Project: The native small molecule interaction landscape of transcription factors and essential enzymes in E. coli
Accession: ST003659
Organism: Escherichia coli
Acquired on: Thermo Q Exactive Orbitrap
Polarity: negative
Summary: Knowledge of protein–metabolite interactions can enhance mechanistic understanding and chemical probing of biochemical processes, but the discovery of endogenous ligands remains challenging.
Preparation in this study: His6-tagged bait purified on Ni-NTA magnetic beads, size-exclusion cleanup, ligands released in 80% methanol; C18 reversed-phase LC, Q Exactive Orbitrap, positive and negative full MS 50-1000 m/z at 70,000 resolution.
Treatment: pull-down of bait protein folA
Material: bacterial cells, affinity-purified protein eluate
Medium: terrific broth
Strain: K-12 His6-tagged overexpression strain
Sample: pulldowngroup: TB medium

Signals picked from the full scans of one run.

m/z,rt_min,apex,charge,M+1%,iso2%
397.186,8.20,5.1e4,-,-,-
207.138,8.22,1.7e5,-,-,-
359.207,8.22,5.8e4,-,-,-
136.990,8.22,5.3e4,-,-,-
193.086,8.22,4.8e4,-,-,-
196.097,8.22,4.7e4,-,-,-
389.218,8.24,1.6e5,-,-,-
330.255,8.24,1.2e5,-,-,-
421.281,8.24,1.0e5,-,-,-
373.045,8.24,9.2e4,-,-,-
341.251,8.24,8.5e4,-,-,-
203.988,8.24,7.9e4,-,-,-
329.124,8.24,7.6e4,-,-,-
415.233,8.24,6.9e4,-,-,-
303.108,8.24,6.6e4,-,-,-
281.103,8.24,6.2e4,-,-,-
172.097,8.24,6.1e4,-,-,-
265.263,8.24,5.5e4,-,-,-
429.212,8.24,5.4e4,-,-,-
385.259,8.26,1.8e5,-,-,-
853.999,8.26,1.3e5,-,-,-
876.012,8.26,1.2e5,-,-,-
831.484,8.26,1.2e5,2,153,-
787.457,8.26,9.9e4,-,-,-
403.197,8.26,6.2e4,-,-,-
191.107,8.26,6.2e4,-,-,-
107.024,8.26,5.2e4,-,-,-
185.100,8.26,4.8e4,-,-,-
809.973,8.28,1.5e5,-,-,-
187.079,8.28,1.0e5,-,-,-
385.186,8.28,7.0e4,-,-,-
311.113,8.28,5.8e4,-,-,-
733.471,8.30,1.5e5,-,-,-
449.221,8.30,1.4e5,-,-,-
125.899,8.30,1.2e5,-,-,-
466.253,8.30,1.1e5,-,-,-
331.176,8.30,9.4e4,-,-,-
548.344,8.30,9.3e4,-,-,-
230.103,8.30,7.8e4,-,-,-
325.165,8.30,7.6e4,-,-,-
114.018,8.30,7.4e4,-,-,-
359.298,8.30,7.3e4,-,-,-
358.286,8.30,7.1e4,-,-,-
289.220,8.30,6.8e4,-,-,-
195.102,8.30,6.5e4,-,-,-
328.276,8.30,6.1e4,-,-,-
333.273,8.30,5.9e4,-,-,-
515.321,8.32,1.9e5,-,-,-
542.300,8.32,1.8e5,-,-,-
268.090,8.32,1.7e5,-,-,-
433.316,8.32,8.5e4,-,-,-
140.070,8.32,8.2e4,-,-,-
261.134,8.32,8.1e4,-,-,-
333.155,8.32,7.9e4,-,-,-
745.460,8.32,7.8e4,-,-,-
375.202,8.32,7.6e4,-,-,-
169.016,8.32,6.2e4,-,-,-
215.128,8.32,6.1e4,-,-,-
409.245,8.32,6.1e4,-,-,-
216.095,8.32,5.0e4,-,-,-
269.087,8.34,1.8e5,-,-,-
1235.742,8.34,1.8e5,-,-,-
166.039,8.34,1.7e5,-,-,-
343.303,8.34,1.2e5,-,-,-
523.472,8.34,1.0e5,-,-,-
199.133,8.34,9.3e4,-,-,-
408.205,8.34,9.3e4,-,-,-
141.091,8.34,8.4e4,-,-,-
151.075,8.34,7.1e4,-,-,-
516.283,8.34,6.9e4,-,-,-
1071.637,8.36,1.7e5,-,-,-
1115.663,8.36,9.8e4,-,-,-
315.108,8.36,6.7e4,-,-,-
341.288,8.38,6.5e4,-,-,-
332.287,8.42,1.3e5,-,-,-
865.522,8.44,1.9e5,-,-,-
953.576,8.44,1.9e5,-,-,-
909.550,8.44,1.8e5,-,-,-
997.601,8.44,1.1e5,-,-,-
339.290,8.44,7.9e4,-,-,-
691.433,8.46,1.7e5,-,-,-
1351.825,8.46,1.1e5,-,-,-
703.463,8.48,1.8e5,-,-,-
401.327,8.48,1.8e5,-,-,-
403.288,8.48,9.8e4,-,-,-
553.323,8.48,7.8e4,-,-,-
749.470,8.49,1.4e5,-,-,-
429.212,8.49,8.8e4,-,-,-
194.905,8.57,1.6e5,-,-,-
327.236,8.59,1.7e5,-,-,-
358.278,8.59,1.2e5,-,-,-
222.764,8.59,1.1e5,-,-,-
673.417,8.59,1.0e5,-,-,-
417.249,8.59,9.5e4,-,-,-
299.026,8.59,8.5e4,-,-,-
170.978,8.61,1.9e5,-,-,-
303.236,8.61,1.4e5,-,-,-
374.272,8.61,1.3e5,-,-,-
135.893,8.61,1.1e5,-,-,-
389.181,8.61,1.0e5,-,-,-
